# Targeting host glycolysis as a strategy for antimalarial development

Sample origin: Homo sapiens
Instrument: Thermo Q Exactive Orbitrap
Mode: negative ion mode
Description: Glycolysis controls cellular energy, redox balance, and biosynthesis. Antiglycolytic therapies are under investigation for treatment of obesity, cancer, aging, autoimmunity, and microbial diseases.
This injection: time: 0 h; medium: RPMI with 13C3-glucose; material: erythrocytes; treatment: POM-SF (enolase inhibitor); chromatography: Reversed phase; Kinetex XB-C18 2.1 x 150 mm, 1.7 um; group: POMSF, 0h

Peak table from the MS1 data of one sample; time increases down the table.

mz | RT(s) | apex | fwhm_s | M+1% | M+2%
163.075 | 5 | 6.4e3 | 7 | - | -
291.989 | 7 | 9.9e3 | 5 | - | -
275.966 | 7 | 9.8e3 | 6 | - | -
190.985 | 7 | 8.6e3 | 7 | - | -
303.961 | 8 | 6.9e3 | 8 | - | -
141.010 | 8 | 7.0e3 | 5 | - | -
167.082 | 9 | 9.8e3 | 11 | - | -
318.974 | 9 | 9.3e3 | 15 | - | -
183.040 | 9 | 9.0e3 | 24 | - | -
170.027 | 9 | 8.7e3 | 6 | - | -
338.060 | 9 | 7.7e3 | 7 | - | -
83.049 | 9 | 7.6e3 | 8 | - | -
211.072 | 9 | 7.0e3 | 9 | - | -
107.925 | 10 | 7.7e3 | 6 | - | -
123.030 | 10 | 6.8e3 | 8 | - | -
116.931 | 11 | 7.9e3 | 7 | - | -
83.026 | 11 | 7.5e3 | 4 | - | -
157.011 | 12 | 9.6e3 | 9 | - | -
94.040 | 12 | 7.6e3 | 12 | - | -
242.220 | 12 | 9.2e3 | 8 | - | -
143.009 | 14 | 7.3e3 | 7 | - | -
118.021 | 14 | 7.1e3 | 14 | - | -
116.919 | 15 | 9.1e3 | 22 | - | -
77.011 | 15 | 8.5e3 | 22 | - | -
152.001 | 15 | 8.5e3 | 12 | - | -
211.133 | 15 | 8.3e3 | 9 | - | -
208.072 | 15 | 7.8e3 | 12 | - | -
213.149 | 15 | 9.0e3 | 5 | - | -
195.052 | 17 | 9.5e3 | 9 | - | -
143.020 | 18 | 9.5e3 | 15 | - | -
121.050 | 18 | 8.1e3 | 6 | - | -
89.924 | 18 | 7.7e3 | 8 | - | -
151.061 | 18 | 9.9e3 | 37 | - | -
183.004 | 18 | 9.2e3 | 14 | - | -
165.029 | 18 | 9.0e3 | 19 | - | -
125.927 | 18 | 7.2e3 | 9 | - | -
180.066 | 19 | 8.6e3 | 12 | - | -
115.022 | 19 | 8.2e3 | 8 | - | -
140.070 | 19 | 7.2e3 | 7 | - | -
209.057 | 20 | 9.3e3 | 22 | - | -
